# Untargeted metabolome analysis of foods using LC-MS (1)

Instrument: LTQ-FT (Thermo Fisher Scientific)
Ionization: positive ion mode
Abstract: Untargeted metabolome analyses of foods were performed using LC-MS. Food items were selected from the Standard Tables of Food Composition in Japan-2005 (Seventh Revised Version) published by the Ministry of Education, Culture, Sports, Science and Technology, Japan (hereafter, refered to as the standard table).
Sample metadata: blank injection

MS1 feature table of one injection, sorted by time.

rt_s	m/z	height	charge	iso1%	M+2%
6240	802.626	3.0e3	-	-	-
6240	862.534	2.7e3	-	-	-
6242	552.431	6.2e3	-	-	-
6244	613.509	2.7e3	-	-	-
6245	644.592	5.5e3	1	23	-
6245	716.553	3.6e3	-	-	-
6245	280.248	3.3e3	-	-	-
6247	1160.347	4.5e3	-	-	-
6247	672.411	3.7e3	-	-	-
6247	760.580	2.8e3	-	-	-
6247	774.480	2.6e3	-	-	-
6248	612.505	4.7e3	-	-	-
6248	728.605	4.1e3	-	-	-
6248	1109.634	3.0e3	-	-	-
6248	744.585	2.9e3	-	-	-
6250	868.227	6.3e3	1	59	61
6250	694.497	4.4e3	-	-	-
6250	854.212	3.2e3	1	79	-
6250	598.490	2.9e3	-	-	-
6250	519.959	2.6e3	-	-	-
6252	686.543	3.3e3	-	-	-
6253	394.580	4.2e3	-	-	-
6253	460.343	3.4e3	-	-	-
6255	568.479	3.2e3	-	-	-
6255	690.472	3.0e3	-	-	-
6257	789.127	6.3e3	-	-	-
6257	552.391	5.0e3	-	-	-
6257	758.600	3.7e3	1	43	-
6259	424.925	5.5e3	-	-	-
6259	392.265	4.6e3	-	-	-
6260	1104.777	3.6e3	-	-	-
6260	436.273	2.7e3	-	-	-
6262	424.944	4.9e3	-	-	-
6262	672.527	4.9e3	-	-	-
6262	198.185	2.6e3	-	-	-
6265	393.207	2.9e3	-	-	-
6265	249.206	2.7e3	-	-	-
6265	538.323	2.6e3	-	-	-
6267	613.759	4.7e3	-	-	-
6267	394.567	3.6e3	-	-	-
6267	744.584	2.7e3	-	-	-
6269	1162.345	4.6e3	-	-	-
6269	628.501	4.3e3	-	-	-
6269	758.601	3.4e3	-	-	-
6269	686.557	2.7e3	-	-	-
6270	552.413	4.0e3	-	-	-
6270	732.448	2.9e3	-	-	-
6272	820.501	5.3e3	-	-	-
6272	598.490	3.9e3	-	-	-
6274	394.577	4.7e3	-	-	-
6274	280.248	3.7e3	-	-	-
6274	714.576	3.5e3	-	-	-
6274	774.480	3.1e3	1	41	-
6275	716.437	5.4e3	-	-	-
6275	584.474	4.8e3	-	-	-
6275	271.188	2.7e3	-	-	-
6277	613.764	5.9e3	-	-	-
6277	777.478	2.7e3	-	-	-
6279	297.290	4.6e3	-	-	-
6280	540.448	4.3e3	-	-	-
6282	672.411	3.3e3	-	-	-
6282	496.421	3.2e3	-	-	-
6284	1104.790	3.4e3	-	-	-
6284	510.437	3.3e3	-	-	-
6284	700.559	3.3e3	-	-	-
6284	249.206	3.1e3	-	-	-
6285	424.933	5.1e3	-	-	-
6285	394.582	4.8e3	-	-	-
6285	920.660	3.8e3	-	-	-
6285	1147.330	2.8e3	-	-	-
6289	794.333	5.9e3	1	46	-
6289	716.438	4.9e3	-	-	-
6289	644.592	3.9e3	1	33	-
6289	542.318	2.7e3	-	-	-
6290	440.268	3.7e3	-	-	-
6292	855.210	5.0e3	1	66	41
6292	1161.347	4.6e3	-	-	-
6292	436.273	2.9e3	-	-	-
6292	642.400	2.6e3	-	-	-
6294	667.609	5.6e3	-	-	-
6294	452.395	3.1e3	-	-	-
6294	1146.331	2.9e3	-	-	-
6295	422.384	2.7e3	-	-	-
6297	394.588	5.7e3	-	-	-
6297	460.350	3.8e3	-	-	-
6297	378.285	2.7e3	-	-	-
6300	552.431	5.3e3	-	-	-
6306	520.209	5.3e3	-	-	-
6306	391.284	4.9e3	-	-	-
6306	324.205	4.3e3	-	-	-
6306	284.909	3.8e3	-	-	-
6307	960.955	6.3e3	-	-	-
6307	368.276	5.2e3	-	-	-
6307	611.603	5.1e3	-	-	-
6307	483.394	5.0e3	-	-	-
6307	127.331	4.6e3	-	-	-
6307	957.121	4.6e3	-	-	-
6307	559.014	4.4e3	-	-	-
6307	481.561	4.2e3	-	-	-
6307	482.207	4.1e3	-	-	-
6307	449.378	4.0e3	-	-	-
6307	521.089	3.7e3	-	-	-
6309	258.886	6.4e3	-	-	-
6309	480.704	6.4e3	-	-	-
6309	480.811	6.3e3	-	-	-
6309	958.396	6.2e3	-	-	-
6309	422.794	6.2e3	-	-	-
6309	1118.864	6.1e3	-	-	-
6309	450.785	6.1e3	-	-	-
6309	518.710	6.0e3	-	-	-
6309	516.848	5.9e3	-	-	-
6309	169.977	5.9e3	-	-	-
6309	563.537	5.8e3	-	-	-
6309	448.538	5.8e3	-	-	-
6309	849.060	5.8e3	-	-	-
6309	616.845	5.8e3	-	-	-
6309	480.169	5.4e3	-	-	-
6309	481.991	5.4e3	-	-	-
6309	283.918	5.3e3	-	-	-
6309	563.243	5.2e3	-	-	-
6309	448.258	5.2e3	-	-	-
6309	749.419	5.1e3	-	-	-
6309	747.863	5.1e3	-	-	-
6309	963.529	5.1e3	-	-	-
6309	516.477	5.0e3	-	-	-
6309	394.573	4.9e3	-	-	-
6309	517.219	4.7e3	-	-	-
6309	562.363	4.6e3	-	-	-
6309	558.580	4.6e3	-	-	-
6309	518.212	4.6e3	-	-	-
6309	282.909	3.0e3	-	-	-
6310	448.817	6.0e3	-	-	-
6310	299.912	5.5e3	-	-	-
6310	564.716	5.5e3	-	-	-
6310	301.888	5.3e3	-	-	-
6310	522.224	5.1e3	-	-	-
6310	564.126	4.6e3	-	-	-
6310	482.854	4.2e3	-	-	-
6310	287.396	3.0e3	-	-	-
6312	424.920	5.7e3	-	-	-
6312	470.760	5.4e3	-	-	-
6312	368.839	4.4e3	-	-	-
6313	324.207	6.3e3	-	-	-
6313	563.663	5.6e3	-	-	-
6313	512.821	5.2e3	-	-	-
6313	711.569	3.8e3	-	-	-
6315	460.335	6.0e3	-	-	-
6315	546.661	5.0e3	1	44	-
6315	368.271	4.6e3	-	-	-
6315	451.789	4.4e3	-	-	-
6315	676.594	3.1e3	-	-	-
6316	740.489	4.2e3	-	-	-
6316	368.273	2.7e3	-	-	-
6318	424.917	6.1e3	-	-	-
6318	920.628	4.5e3	-	-	-
6319	594.641	4.1e3	-	-	-
6319	429.733	4.1e3	-	-	-
6321	497.720	5.8e3	-	-	-
6321	579.634	3.5e3	-	-	-
6322	280.868	5.9e3	-	-	-
6322	141.958	3.7e3	-	-	-
6324	613.781	6.2e3	-	-	-
6324	241.884	2.9e3	-	-	-
6329	696.561	4.2e3	-	-	-
6336	613.797	4.0e3	-	-	-
6338	552.412	3.3e3	-	-	-
6342	690.500	4.1e3	-	-	-
6342	467.837	3.0e3	-	-	-
6350	690.522	3.5e3	-	-	-
